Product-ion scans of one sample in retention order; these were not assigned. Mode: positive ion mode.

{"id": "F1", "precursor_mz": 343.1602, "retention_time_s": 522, "peaks": {"163.078": 1.00,"164.070": 0.13,"167.828": 0.05,"284.300": 0.15,"341.294": 0.14}}

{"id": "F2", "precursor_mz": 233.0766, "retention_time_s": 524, "peaks": {"190.061": 0.12,"233.077": 1.00}}

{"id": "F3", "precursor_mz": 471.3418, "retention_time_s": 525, "peaks": {"123.120": 0.13,"166.140": 0.15,"195.141": 0.20,"199.130": 0.17,"199.152": 0.19,"215.103": 0.12,"217.104": 0.11,"251.186": 0.18,"257.231": 0.11,"265.273": 0.11,"279.304": 0.13,"305.096": 0.14,"423.428": 0.16,"468.381": 0.25,"469.325": 0.10,"469.359": 0.29,"469.430": 0.12,"471.348": 1.00}}

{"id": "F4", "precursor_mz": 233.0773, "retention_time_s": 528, "peaks": {"188.075": 1.00}}

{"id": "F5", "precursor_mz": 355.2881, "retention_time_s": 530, "peaks": {"129.089": 0.59,"237.219": 1.00,"268.124": 0.77,"286.009": 0.36,"295.080": 0.74,"296.094": 0.27,"310.257": 0.32,"338.342": 0.58,"353.314": 0.65,"353.707": 0.26}}

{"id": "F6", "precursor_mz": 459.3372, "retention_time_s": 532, "peaks": {"119.087": 0.96,"151.106": 0.58,"163.075": 0.78,"165.141": 0.74,"171.136": 0.51,"217.185": 0.53,"220.169": 0.49,"255.212": 0.61,"267.270": 0.44,"289.155": 0.79,"309.251": 0.90,"332.224": 1.00,"384.394": 0.31,"422.392": 0.69,"423.366": 0.46,"426.338": 0.65,"439.343": 0.53,"457.410": 0.32}}

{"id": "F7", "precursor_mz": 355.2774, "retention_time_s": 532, "peaks": {"138.109": 0.98,"269.235": 1.00,"351.966": 0.40,"353.063": 0.82}}

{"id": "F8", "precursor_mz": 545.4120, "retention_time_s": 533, "peaks": {"117.087": 0.13,"121.104": 0.06,"135.082": 0.06,"174.107": 0.06,"202.121": 0.09,"259.131": 0.07,"261.147": 0.59,"262.129": 0.11,"263.074": 0.06,"263.179": 0.08,"273.183": 0.07,"337.068": 0.10,"337.116": 0.06,"389.238": 0.06,"418.174": 0.06,"524.457": 0.10,"543.390": 0.18,"545.419": 1.00}}

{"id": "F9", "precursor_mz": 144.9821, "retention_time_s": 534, "peaks": {"103.953": 0.09,"121.944": 0.16,"121.968": 1.00,"144.981": 0.88}}

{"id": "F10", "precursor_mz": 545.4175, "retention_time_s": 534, "peaks": {"113.133": 0.07,"140.079": 0.06,"145.089": 0.06,"158.968": 0.09,"261.151": 0.46,"263.131": 0.12,"267.237": 0.10,"298.281": 0.06,"335.197": 0.06,"337.125": 0.08,"509.404": 0.06,"529.337": 0.06,"530.448": 0.06,"542.383": 0.06,"542.455": 0.07,"543.377": 0.10,"543.455": 0.09,"545.418": 1.00}}

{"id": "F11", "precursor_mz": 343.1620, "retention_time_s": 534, "peaks": {"93.068": 0.10,"105.031": 0.34,"130.114": 0.14,"163.053": 0.31,"163.079": 0.53,"163.808": 0.04,"229.152": 0.07,"262.264": 0.03,"308.200": 0.10,"341.261": 0.08,"341.365": 1.00}}

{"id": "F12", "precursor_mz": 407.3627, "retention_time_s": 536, "peaks": {"95.089": 0.20,"109.098": 0.25,"119.087": 0.31,"147.108": 0.22,"164.118": 0.20,"175.119": 0.25,"188.158": 0.24,"191.172": 0.35,"203.176": 0.52,"217.172": 0.20,"217.199": 0.24,"241.188": 0.25,"243.175": 0.20,"243.210": 0.35,"269.219": 0.20,"277.205": 0.22,"405.171": 0.22,"407.360": 1.00}}

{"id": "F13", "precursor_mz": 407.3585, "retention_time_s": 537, "peaks": {"93.071": 0.16,"95.088": 0.39,"119.089": 0.19,"121.097": 0.16,"147.112": 0.14,"203.174": 0.42,"217.181": 0.20,"219.172": 0.17,"241.164": 0.22,"245.214": 0.14,"257.205": 0.23,"257.248": 0.19,"311.242": 0.15,"311.273": 0.16,"331.316": 0.19,"389.338": 0.36,"391.291": 0.16,"407.353": 1.00}}

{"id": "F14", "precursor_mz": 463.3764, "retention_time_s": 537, "peaks": {"81.055": 0.39,"133.092": 0.49,"134.105": 0.38,"137.067": 0.47,"147.110": 0.33,"149.096": 0.53,"163.147": 0.45,"177.100": 0.36,"177.114": 0.38,"179.110": 0.31,"179.132": 0.38,"181.078": 0.35,"186.889": 0.37,"187.150": 0.41,"261.094": 0.34,"428.294": 0.38,"445.360": 1.00,"461.317": 0.49}}

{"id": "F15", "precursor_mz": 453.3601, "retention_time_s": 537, "peaks": {"82.977": 0.44,"83.083": 0.46,"95.094": 0.68,"135.117": 0.45,"137.136": 0.65,"139.049": 0.39,"147.114": 0.53,"149.096": 0.42,"179.164": 0.60,"179.180": 0.46,"203.179": 0.96,"204.181": 0.95,"215.185": 0.73,"233.153": 0.45,"263.190": 0.71,"269.228": 0.48,"393.340": 1.00,"434.325": 0.47}}

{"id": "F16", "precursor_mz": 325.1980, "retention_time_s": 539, "peaks": {"136.996": 0.08,"167.076": 0.06,"211.084": 0.07,"267.140": 0.13,"269.098": 0.08,"309.180": 0.12,"323.189": 0.08,"323.304": 0.07,"325.194": 1.00}}

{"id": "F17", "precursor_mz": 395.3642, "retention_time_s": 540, "peaks": {"93.066": 0.10,"95.083": 0.13,"123.106": 0.09,"133.098": 0.14,"145.103": 0.10,"149.136": 0.13,"199.149": 0.12,"201.169": 0.10,"227.226": 0.10,"241.182": 0.13,"259.186": 0.12,"267.176": 0.17,"268.177": 0.26,"337.099": 0.10,"353.185": 0.11,"393.315": 1.00,"393.361": 0.13,"395.367": 0.61}}

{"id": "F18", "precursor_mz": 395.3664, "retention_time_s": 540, "peaks": {"95.084": 0.14,"133.106": 0.20,"145.098": 0.19,"149.130": 0.16,"163.154": 0.11,"173.114": 0.14,"186.096": 0.12,"187.097": 0.14,"209.116": 0.16,"225.162": 0.12,"261.257": 0.12,"263.264": 0.14,"268.180": 0.50,"270.198": 0.12,"297.226": 0.14,"339.295": 0.12,"393.321": 0.66,"395.369": 1.00}}

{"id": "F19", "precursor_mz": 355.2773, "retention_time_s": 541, "peaks": {"171.133": 1.00,"177.157": 0.57,"333.349": 0.50,"353.374": 0.58}}

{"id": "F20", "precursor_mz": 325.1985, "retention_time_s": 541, "peaks": {"97.103": 0.64,"137.002": 1.00,"149.107": 0.58,"221.092": 0.44,"227.167": 0.58,"233.968": 0.41,"267.118": 0.70,"308.192": 0.36,"323.259": 0.44}}

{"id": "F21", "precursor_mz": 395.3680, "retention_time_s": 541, "peaks": {"109.105": 0.27,"117.068": 0.20,"121.092": 0.19,"123.119": 0.16,"145.087": 0.26,"157.101": 0.49,"189.171": 0.17,"199.155": 0.25,"217.193": 0.18,"221.141": 0.17,"254.164": 0.21,"256.217": 0.17,"268.180": 0.33,"269.140": 0.17,"269.195": 0.20,"393.222": 0.23,"393.316": 0.61,"395.372": 1.00}}

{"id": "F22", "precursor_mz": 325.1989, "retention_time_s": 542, "peaks": {"256.270": 0.09,"268.200": 0.08,"269.152": 0.11,"325.203": 1.00}}

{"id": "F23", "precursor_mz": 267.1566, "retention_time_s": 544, "peaks": {"167.109": 0.14,"267.156": 1.00}}

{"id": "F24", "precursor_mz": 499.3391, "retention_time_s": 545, "peaks": {"117.089": 0.04,"163.075": 0.04,"163.144": 0.03,"165.113": 0.05,"215.091": 0.05,"216.096": 0.05,"243.099": 0.04,"243.128": 0.06,"244.137": 0.05,"247.242": 0.04,"366.146": 0.05,"437.330": 0.04,"455.339": 0.03,"465.375": 0.03,"478.443": 0.04,"497.385": 0.08,"497.455": 0.05,"499.341": 1.00}}

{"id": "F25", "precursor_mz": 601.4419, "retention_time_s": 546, "peaks": {"124.085": 0.36,"155.121": 0.18,"261.108": 0.22,"272.250": 0.17,"275.200": 0.15,"299.225": 0.18,"317.135": 0.15,"317.174": 0.88,"318.171": 0.47,"319.195": 0.15,"365.132": 0.44,"411.362": 0.40,"412.361": 0.25,"587.566": 0.18,"599.372": 0.18,"599.453": 0.33,"599.503": 0.28,"601.443": 1.00}}

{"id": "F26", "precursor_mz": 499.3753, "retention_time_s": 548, "peaks": {"113.060": 0.38,"147.114": 0.99,"215.099": 1.00,"216.111": 0.94,"261.112": 0.68,"293.253": 0.63,"323.284": 0.63,"378.373": 0.43,"391.321": 0.44,"429.276": 0.62,"475.410": 0.56,"480.410": 0.51,"497.094": 0.68,"497.403": 0.84}}

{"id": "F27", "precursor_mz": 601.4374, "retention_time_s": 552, "peaks": {"93.073": 0.21,"151.110": 0.20,"233.106": 0.24,"262.126": 0.18,"275.081": 0.18,"309.198": 0.26,"317.174": 1.00,"318.167": 0.51,"318.185": 0.37,"319.192": 0.43,"343.157": 0.19,"411.324": 0.47,"411.363": 0.58,"412.367": 0.23,"413.358": 0.20,"415.356": 0.19,"598.464": 0.19,"599.417": 0.36}}

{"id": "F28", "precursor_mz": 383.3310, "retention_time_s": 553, "peaks": {"95.084": 0.06,"128.061": 0.07,"159.063": 0.08,"163.129": 0.07,"173.137": 0.10,"175.101": 0.04,"187.139": 0.13,"193.198": 0.04,"207.208": 0.06,"242.186": 0.09,"247.251": 0.19,"248.221": 0.06,"275.257": 0.09,"326.016": 0.04,"365.372": 0.06,"381.355": 0.10,"383.330": 1.00}}

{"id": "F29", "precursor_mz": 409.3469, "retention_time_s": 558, "peaks": {"95.085": 0.08,"97.087": 0.07,"119.084": 0.07,"145.102": 0.07,"151.125": 0.08,"159.088": 0.07,"161.096": 0.06,"183.105": 0.06,"203.180": 0.06,"230.130": 0.06,"243.212": 0.06,"262.263": 0.06,"271.190": 0.09,"287.266": 0.08,"380.736": 0.06,"391.294": 0.06,"407.330": 0.13,"409.345": 1.00}}

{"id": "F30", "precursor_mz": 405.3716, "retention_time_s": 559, "peaks": {"111.082": 0.14,"139.074": 0.21,"149.137": 0.09,"164.071": 0.02,"167.111": 0.06,"171.116": 0.08,"181.125": 0.12,"195.140": 0.10,"204.108": 0.11,"279.237": 0.07,"289.240": 0.09,"388.311": 0.04,"405.366": 1.00}}

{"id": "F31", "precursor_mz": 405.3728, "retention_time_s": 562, "peaks": {"93.066": 0.12,"95.091": 0.25,"97.082": 0.13,"139.141": 0.26,"153.089": 0.17,"163.082": 0.08,"186.058": 0.11,"191.182": 0.12,"195.135": 0.18,"223.151": 0.17,"251.168": 0.16,"297.210": 0.12,"305.203": 0.10,"311.273": 0.16,"347.267": 0.10,"349.305": 0.10,"350.223": 0.10,"405.379": 1.00}}

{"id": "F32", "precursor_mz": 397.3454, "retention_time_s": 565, "peaks": {"107.052": 0.08,"108.091": 0.06,"109.108": 0.06,"159.119": 0.07,"161.094": 0.10,"162.098": 0.05,"211.131": 0.07,"227.178": 0.05,"229.162": 0.05,"231.216": 0.05,"241.194": 0.08,"247.232": 0.05,"259.201": 0.05,"285.279": 0.08,"327.318": 0.05,"353.294": 0.06,"395.373": 0.25,"397.341": 1.00}}

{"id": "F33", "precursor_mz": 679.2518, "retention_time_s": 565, "peaks": {"145.101": 0.10,"172.108": 0.10,"175.122": 0.09,"193.156": 0.12,"283.258": 0.10,"337.108": 0.57,"338.108": 0.13,"365.132": 1.00,"366.098": 0.08,"366.134": 0.15,"367.096": 0.11,"439.358": 0.09,"453.310": 0.09,"537.493": 0.08,"641.568": 0.10,"676.517": 0.09,"677.493": 0.14,"677.527": 0.33}}

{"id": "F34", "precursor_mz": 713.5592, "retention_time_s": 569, "peaks": {"107.082": 0.03,"117.092": 0.07,"124.095": 0.03,"278.176": 0.04,"282.269": 0.05,"351.204": 0.03,"354.185": 0.05,"384.144": 0.03,"403.220": 0.03,"413.207": 0.04,"427.249": 0.04,"428.256": 0.04,"514.292": 0.04,"694.660": 0.03,"709.572": 0.04,"710.592": 0.10,"711.531": 0.05,"713.555": 1.00}}

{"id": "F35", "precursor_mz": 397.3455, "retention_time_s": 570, "peaks": {"95.085": 0.23,"133.098": 0.25,"153.921": 0.19,"155.075": 0.19,"156.096": 0.18,"159.118": 0.24,"161.129": 0.17,"206.140": 0.21,"206.160": 0.18,"225.135": 0.38,"269.201": 0.26,"311.304": 0.25,"337.105": 0.38,"377.165": 0.18,"379.336": 0.29,"382.351": 0.19,"395.233": 0.19,"395.375": 1.00}}

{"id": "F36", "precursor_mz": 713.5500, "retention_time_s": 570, "peaks": {"151.111": 0.05,"177.111": 0.06,"207.035": 0.07,"228.206": 0.08,"259.201": 0.07,"295.123": 0.07,"319.217": 0.06,"349.247": 0.05,"373.176": 0.05,"424.353": 0.05,"430.133": 0.05,"469.396": 0.05,"489.301": 0.05,"710.578": 0.14,"710.612": 0.11,"711.484": 0.05,"711.597": 0.08,"713.557": 1.00}}

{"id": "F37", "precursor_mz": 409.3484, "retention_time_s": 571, "peaks": {"83.082": 0.09,"97.058": 0.09,"97.101": 0.10,"100.074": 0.09,"137.136": 0.08,"143.111": 0.12,"168.180": 0.09,"173.095": 0.21,"181.165": 0.11,"199.147": 0.09,"215.147": 0.07,"257.042": 0.09,"282.257": 0.09,"311.224": 0.07,"368.389": 0.29,"407.338": 0.08,"407.377": 0.09,"409.347": 1.00}}

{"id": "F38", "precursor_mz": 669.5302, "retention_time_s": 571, "peaks": {"193.119": 0.03,"223.069": 0.02,"229.217": 0.04,"267.137": 0.03,"269.231": 0.03,"365.104": 0.02,"365.138": 0.06,"411.336": 0.02,"413.261": 0.02,"423.365": 0.03,"429.273": 0.03,"457.347": 0.03,"569.511": 0.03,"648.547": 0.02,"650.561": 0.02,"652.578": 0.02,"666.573": 0.03,"669.522": 1.00}}

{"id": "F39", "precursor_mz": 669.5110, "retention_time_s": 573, "peaks": {"115.078": 0.66,"167.104": 0.61,"175.146": 0.72,"210.158": 0.66,"227.174": 0.64,"233.080": 0.62,"289.230": 0.69,"295.191": 0.79,"296.133": 0.80,"323.265": 0.93,"365.135": 1.00,"366.129": 0.99,"387.261": 0.72,"397.231": 0.63,"419.134": 0.70,"457.329": 0.73,"469.348": 0.88,"487.360": 0.58}}

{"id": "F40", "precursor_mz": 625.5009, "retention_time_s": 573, "peaks": {"117.088": 0.05,"121.057": 0.07,"123.118": 0.06,"147.115": 0.05,"211.085": 0.07,"223.101": 0.06,"227.177": 0.06,"229.112": 0.05,"243.193": 0.07,"252.926": 0.07,"277.174": 0.06,"317.173": 0.05,"327.220": 0.06,"343.324": 0.05,"447.278": 0.07,"622.019": 0.07,"623.485": 0.08,"625.497": 1.00}}

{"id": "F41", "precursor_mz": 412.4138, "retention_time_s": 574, "peaks": {"182.160": 0.72,"233.227": 0.70,"243.176": 0.98,"273.207": 0.80,"313.251": 0.20,"321.280": 0.52,"337.351": 1.00,"393.331": 0.92,"394.417": 0.87,"395.383": 0.75}}

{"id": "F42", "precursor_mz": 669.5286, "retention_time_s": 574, "peaks": {"162.103": 0.07,"223.062": 0.04,"277.187": 0.05,"295.177": 0.04,"300.285": 0.04,"341.294": 0.04,"357.265": 0.04,"365.095": 0.06,"365.136": 0.09,"366.141": 0.11,"387.236": 0.08,"496.254": 0.05,"629.370": 0.05,"653.460": 0.04,"662.686": 0.03,"667.514": 0.09,"667.602": 0.06,"669.530": 1.00}}

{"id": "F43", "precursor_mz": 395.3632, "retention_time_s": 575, "peaks": {"95.087": 1.00,"131.082": 0.46,"133.099": 0.79,"139.143": 0.48,"145.097": 0.43,"159.115": 0.55,"175.147": 0.59,"191.068": 0.67,"199.151": 0.38,"213.169": 0.51,"261.104": 0.41,"289.293": 0.38,"297.193": 0.55,"297.264": 0.63,"337.097": 0.52,"377.327": 0.38,"378.217": 0.40,"393.219": 0.71}}

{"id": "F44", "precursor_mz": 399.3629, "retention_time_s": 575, "peaks": {"97.066": 0.22,"109.067": 0.06,"110.072": 0.06,"111.112": 0.11,"123.084": 0.06,"189.159": 0.09,"191.171": 0.10,"198.145": 0.07,"203.179": 0.10,"241.200": 0.07,"243.209": 0.08,"283.249": 0.08,"303.305": 0.08,"315.263": 0.08,"330.314": 0.06,"337.111": 0.07,"397.285": 0.08,"399.359": 1.00}}

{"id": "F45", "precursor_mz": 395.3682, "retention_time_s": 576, "peaks": {"145.101": 0.14,"161.125": 0.14,"165.163": 0.13,"172.986": 0.11,"180.175": 0.15,"195.127": 0.10,"213.167": 0.10,"227.182": 0.13,"233.234": 0.11,"241.183": 0.15,"259.243": 0.11,"262.265": 0.14,"275.279": 0.17,"298.257": 0.10,"301.288": 0.10,"337.067": 0.13,"393.277": 0.15,"395.365": 1.00}}

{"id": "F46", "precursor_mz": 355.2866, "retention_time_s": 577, "peaks": {"192.004": 0.17,"197.885": 0.04,"202.114": 0.14,"313.030": 0.17,"353.269": 0.12,"353.356": 0.18,"355.285": 1.00}}

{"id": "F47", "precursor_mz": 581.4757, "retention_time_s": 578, "peaks": {"101.069": 0.05,"125.115": 0.05,"189.117": 0.07,"194.127": 0.05,"235.175": 0.07,"251.259": 0.08,"262.254": 0.40,"281.236": 0.08,"299.267": 0.08,"411.325": 0.07,"411.362": 0.09,"544.473": 0.05,"544.520": 0.10,"562.514": 0.25,"563.488": 0.07,"563.537": 0.20,"579.471": 0.06,"581.475": 1.00}}

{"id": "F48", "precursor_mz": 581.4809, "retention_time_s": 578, "peaks": {"119.079": 0.04,"135.075": 0.04,"191.149": 0.04,"239.183": 0.04,"245.234": 0.04,"262.249": 0.06,"263.260": 0.04,"264.187": 0.05,"297.234": 0.06,"411.355": 0.05,"414.367": 0.04,"544.471": 0.07,"562.431": 0.06,"562.459": 0.08,"562.508": 0.25,"563.530": 0.14,"578.513": 0.04,"581.473": 1.00}}

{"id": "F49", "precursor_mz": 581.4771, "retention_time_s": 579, "peaks": {"143.045": 0.03,"179.177": 0.03,"233.208": 0.03,"250.251": 0.03,"262.249": 0.15,"263.258": 0.03,"267.136": 0.03,"280.256": 0.03,"544.504": 0.03,"545.555": 0.03,"562.466": 0.06,"562.513": 0.10,"563.388": 0.03,"563.470": 0.03,"563.512": 0.05,"564.530": 0.03,"565.405": 0.03,"581.469": 1.00}}

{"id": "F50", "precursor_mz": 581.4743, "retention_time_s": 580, "peaks": {"225.198": 0.02,"251.270": 0.02,"262.212": 0.02,"262.247": 0.11,"263.230": 0.03,"266.110": 0.02,"280.271": 0.03,"328.205": 0.02,"339.272": 0.02,"354.143": 0.02,"393.324": 0.02,"532.276": 0.03,"532.524": 0.02,"533.511": 0.03,"562.514": 0.12,"563.478": 0.05,"563.525": 0.08,"581.471": 1.00}}

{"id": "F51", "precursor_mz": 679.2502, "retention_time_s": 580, "peaks": {"89.063": 0.10,"99.087": 0.10,"169.129": 0.09,"211.080": 0.09,"221.095": 0.14,"239.177": 0.08,"337.074": 0.29,"337.104": 0.82,"338.098": 0.19,"365.138": 1.00,"366.153": 0.27,"369.351": 0.12,"408.221": 0.10,"421.337": 0.08,"430.264": 0.09,"441.279": 0.10,"495.278": 0.11,"677.521": 0.14}}

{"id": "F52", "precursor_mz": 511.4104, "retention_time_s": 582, "peaks": {"95.089": 0.09,"175.144": 0.06,"184.210": 0.09,"225.239": 0.07,"227.123": 0.08,"227.146": 0.22,"227.214": 0.10,"228.129": 0.05,"281.238": 0.09,"375.299": 0.05,"397.328": 0.10,"461.311": 0.06,"466.980": 0.07,"476.421": 0.07,"494.398": 0.09,"509.324": 0.04,"509.485": 0.06,"511.409": 1.00}}

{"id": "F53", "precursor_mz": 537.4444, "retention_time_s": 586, "peaks": {"101.057": 0.11,"133.098": 0.08,"193.123": 0.08,"228.179": 0.04,"233.091": 0.07,"234.064": 0.05,"239.237": 0.05,"250.264": 0.05,"264.262": 0.06,"265.275": 0.07,"282.285": 0.06,"290.077": 0.04,"325.191": 0.04,"408.787": 0.07,"472.817": 0.04,"503.498": 0.03,"517.452": 0.04,"537.447": 1.00}}

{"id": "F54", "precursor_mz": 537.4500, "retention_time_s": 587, "peaks": {"95.088": 0.08,"254.227": 0.06,"264.264": 0.09,"282.280": 0.09,"320.067": 0.14,"324.245": 0.08,"381.809": 0.08,"503.487": 0.07,"535.308": 0.10,"535.475": 0.05,"537.445": 1.00}}

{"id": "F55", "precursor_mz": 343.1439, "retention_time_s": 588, "peaks": {"87.042": 0.16,"105.034": 0.04,"163.081": 1.00,"164.083": 0.40,"197.130": 0.19,"255.116": 0.12,"323.807": 0.09}}

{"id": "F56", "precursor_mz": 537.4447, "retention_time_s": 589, "peaks": {"111.046": 0.07,"134.101": 0.09,"173.150": 0.03,"198.945": 0.04,"229.811": 0.11,"264.269": 0.08,"280.285": 0.05,"282.231": 0.08,"337.112": 0.03,"441.117": 0.04,"490.755": 0.04,"500.418": 0.03,"502.505": 0.05,"520.478": 0.08,"520.522": 0.03,"521.526": 0.06,"535.381": 0.03,"537.447": 1.00}}

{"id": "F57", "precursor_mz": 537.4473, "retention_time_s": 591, "peaks": {"154.049": 0.05,"237.193": 0.05,"264.267": 0.27,"265.264": 0.06,"265.276": 0.07,"279.247": 0.05,"282.258": 0.06,"282.286": 0.05,"283.286": 0.06,"325.201": 0.07,"413.380": 0.06,"503.472": 0.05,"520.433": 0.05,"520.497": 0.13,"521.451": 0.07,"521.500": 0.14,"522.509": 0.04,"537.446": 1.00}}

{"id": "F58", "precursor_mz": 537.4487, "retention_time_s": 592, "peaks": {"224.193": 0.05,"264.271": 0.20,"265.279": 0.04,"280.253": 0.04,"282.267": 0.04,"282.294": 0.10,"298.900": 0.04,"312.234": 0.03,"325.188": 0.04,"337.093": 0.06,"489.766": 0.07,"489.794": 0.05,"520.490": 0.11,"521.453": 0.03,"521.497": 0.04,"522.466": 0.04,"533.271": 0.06,"537.445": 1.00}}

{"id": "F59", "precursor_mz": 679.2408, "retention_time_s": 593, "peaks": {"123.104": 0.02,"267.158": 0.02,"337.100": 0.39,"338.109": 0.08,"365.025": 0.02,"365.059": 0.07,"365.136": 1.00,"366.137": 0.27,"367.142": 0.02}}

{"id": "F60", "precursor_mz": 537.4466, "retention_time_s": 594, "peaks": {"179.112": 0.07,"222.025": 0.05,"227.127": 0.05,"264.278": 0.19,"265.260": 0.06,"266.221": 0.05,"297.163": 0.05,"325.178": 0.08,"327.151": 0.05,"364.780": 0.05,"401.203": 0.06,"450.164": 0.07,"489.819": 0.06,"520.491": 0.22,"534.363": 0.06,"534.447": 0.06,"535.442": 0.11,"537.453": 1.00}}

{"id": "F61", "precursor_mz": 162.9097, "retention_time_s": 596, "peaks": {"105.024": 1.00}}

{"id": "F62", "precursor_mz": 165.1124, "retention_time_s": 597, "peaks": {"102.974": 0.05,"124.082": 0.21,"148.109": 0.20,"162.002": 0.16,"165.116": 1.00}}

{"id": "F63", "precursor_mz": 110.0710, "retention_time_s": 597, "peaks": {"88.004": 0.33,"97.008": 1.00,"98.967": 0.12,"99.006": 0.43,"100.014": 0.32,"100.026": 0.34,"100.049": 0.09,"110.069": 0.82}}

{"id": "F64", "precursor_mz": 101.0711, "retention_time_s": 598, "peaks": {"90.952": 0.07,"101.070": 1.00}}

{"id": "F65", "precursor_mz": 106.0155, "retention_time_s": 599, "peaks": {"105.033": 1.00,"105.345": 0.12,"105.447": 0.15,"106.252": 0.05}}

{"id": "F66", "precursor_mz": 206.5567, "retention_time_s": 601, "peaks": {"84.951": 0.21,"90.946": 0.10,"105.034": 1.00,"106.042": 0.13,"106.142": 0.06,"141.944": 0.15,"143.997": 0.49,"144.133": 0.06,"160.945": 0.05,"161.988": 0.08,"162.010": 0.35,"164.086": 0.12,"165.107": 0.12,"183.002": 0.09,"185.027": 0.10,"200.976": 0.11}}

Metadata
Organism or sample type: Homo sapiens
Acquired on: maXis
Sample: clinical group: deceased; method: reverse phase C18, positive ESI, maXis II; material: skin swab; treatment: decomposition of donor body outdoors; extract: 80% methanol
Project: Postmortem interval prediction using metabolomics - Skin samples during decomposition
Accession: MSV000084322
